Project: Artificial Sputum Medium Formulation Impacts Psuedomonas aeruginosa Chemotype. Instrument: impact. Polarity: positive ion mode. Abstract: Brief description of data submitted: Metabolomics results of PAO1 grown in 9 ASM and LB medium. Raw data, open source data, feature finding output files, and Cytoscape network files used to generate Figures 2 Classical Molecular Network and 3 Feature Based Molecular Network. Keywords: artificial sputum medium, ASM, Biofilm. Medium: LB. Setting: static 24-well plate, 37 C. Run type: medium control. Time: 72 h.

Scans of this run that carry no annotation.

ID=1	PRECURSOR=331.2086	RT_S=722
Ion at 91.0538, int. 44
Ion at 220.1672, int. 44
Ion at 229.1069, int. 45
Ion at 241.1400, int. 43
Ion at 275.1501, int. 44
Ion at 331.2078, int. 999

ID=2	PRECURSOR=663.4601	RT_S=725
Ion at 383.1411, int. 33
Ion at 439.2060, int. 298
Ion at 440.2072, int. 100
Ion at 495.2690, int. 999
Ion at 496.2732, int. 252
Ion at 497.2753, int. 42
Ion at 551.3317, int. 585
Ion at 552.3384, int. 173
Ion at 553.3389, int. 86
Ion at 607.3937, int. 471
Ion at 608.3987, int. 156
Ion at 609.3963, int. 31
Ion at 663.4602, int. 196

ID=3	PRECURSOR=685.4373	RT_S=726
Ion at 683.4313, int. 6
Ion at 685.4366, int. 999

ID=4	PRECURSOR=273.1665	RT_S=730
Ion at 232.0619, int. 267
Ion at 234.0566, int. 42
Ion at 273.1660, int. 999

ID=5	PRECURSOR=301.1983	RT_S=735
Ion at 69.0442, int. 70
Ion at 117.0692, int. 110
Ion at 148.0904, int. 56
Ion at 148.1194, int. 74
Ion at 157.0839, int. 60
Ion at 183.1725, int. 61
Ion at 217.1136, int. 55
Ion at 240.2322, int. 55
Ion at 255.1535, int. 73
Ion at 282.7707, int. 55
Ion at 301.1988, int. 999

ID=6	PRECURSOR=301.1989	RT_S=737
Ion at 91.0538, int. 87
Ion at 118.0720, int. 46
Ion at 144.1022, int. 44
Ion at 159.1133, int. 39
Ion at 160.1192, int. 52
Ion at 187.1051, int. 40
Ion at 190.0500, int. 43
Ion at 217.1068, int. 46
Ion at 240.2315, int. 100
Ion at 241.1288, int. 41
Ion at 242.2129, int. 43
Ion at 243.1594, int. 46
Ion at 255.1575, int. 72
Ion at 282.2841, int. 44
Ion at 299.1749, int. 46
Ion at 301.1980, int. 999

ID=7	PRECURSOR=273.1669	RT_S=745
Ion at 108.0799, int. 41
Ion at 123.0795, int. 47
Ion at 130.0716, int. 60
Ion at 216.0357, int. 42
Ion at 232.0602, int. 135
Ion at 255.1757, int. 35
Ion at 273.1673, int. 999

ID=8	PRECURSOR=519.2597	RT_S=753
Ion at 80.9468, int. 22
Ion at 149.0163, int. 10
Ion at 163.0801, int. 14
Ion at 172.2053, int. 12
Ion at 232.0601, int. 30
Ion at 252.0730, int. 10
Ion at 254.0432, int. 104
Ion at 294.0348, int. 10
Ion at 311.1407, int. 11
Ion at 314.9905, int. 12
Ion at 322.1499, int. 11
Ion at 348.1888, int. 10
Ion at 393.2070, int. 15
Ion at 419.1885, int. 10
Ion at 485.0951, int. 43
Ion at 504.2402, int. 16
Ion at 517.4017, int. 16
Ion at 519.2573, int. 999

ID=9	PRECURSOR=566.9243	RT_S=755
Ion at 232.0660, int. 227
Ion at 254.0441, int. 343
Ion at 258.8982, int. 105
Ion at 300.9109, int. 294
Ion at 301.9127, int. 116
Ion at 313.9216, int. 97
Ion at 331.9292, int. 217
Ion at 343.9220, int. 134
Ion at 355.9315, int. 268
Ion at 470.8715, int. 116
Ion at 525.9001, int. 308
Ion at 526.9028, int. 177
Ion at 528.8973, int. 114
Ion at 529.8926, int. 999
Ion at 530.8945, int. 300
Ion at 547.9053, int. 125
Ion at 548.9089, int. 121
Ion at 564.6069, int. 339

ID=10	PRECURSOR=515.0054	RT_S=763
Ion at 104.9913, int. 530
Ion at 186.9943, int. 999
Ion at 187.9984, int. 45
Ion at 268.9973, int. 512
Ion at 270.0005, int. 47

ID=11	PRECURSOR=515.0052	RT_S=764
Ion at 104.9917, int. 575
Ion at 186.9940, int. 999
Ion at 187.9976, int. 50
Ion at 268.9974, int. 417
Ion at 270.0004, int. 35

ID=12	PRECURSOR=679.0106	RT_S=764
Ion at 104.9917, int. 106
Ion at 186.9942, int. 425
Ion at 268.9965, int. 999
Ion at 270.0003, int. 78
Ion at 350.9999, int. 62
Ion at 433.0034, int. 136

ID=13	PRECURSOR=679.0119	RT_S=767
Ion at 104.9914, int. 125
Ion at 186.9949, int. 507
Ion at 268.9970, int. 999
Ion at 270.0008, int. 89
Ion at 350.9998, int. 61
Ion at 433.0042, int. 108

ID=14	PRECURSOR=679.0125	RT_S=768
Ion at 104.9919, int. 150
Ion at 186.9951, int. 543
Ion at 268.9977, int. 999
Ion at 270.0016, int. 62
Ion at 351.0019, int. 50
Ion at 433.0057, int. 122

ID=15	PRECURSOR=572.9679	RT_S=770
Ion at 80.9494, int. 108
Ion at 104.9920, int. 758
Ion at 160.0355, int. 65
Ion at 162.0498, int. 130
Ion at 163.0365, int. 81
Ion at 164.0290, int. 191
Ion at 176.0053, int. 67
Ion at 184.8947, int. 98
Ion at 186.9958, int. 999
Ion at 210.0532, int. 73
Ion at 244.9547, int. 901
Ion at 245.9548, int. 86
Ion at 246.9232, int. 103
Ion at 246.9515, int. 139
Ion at 249.0145, int. 63
Ion at 268.9977, int. 759
Ion at 270.0025, int. 80
Ion at 326.0563, int. 67
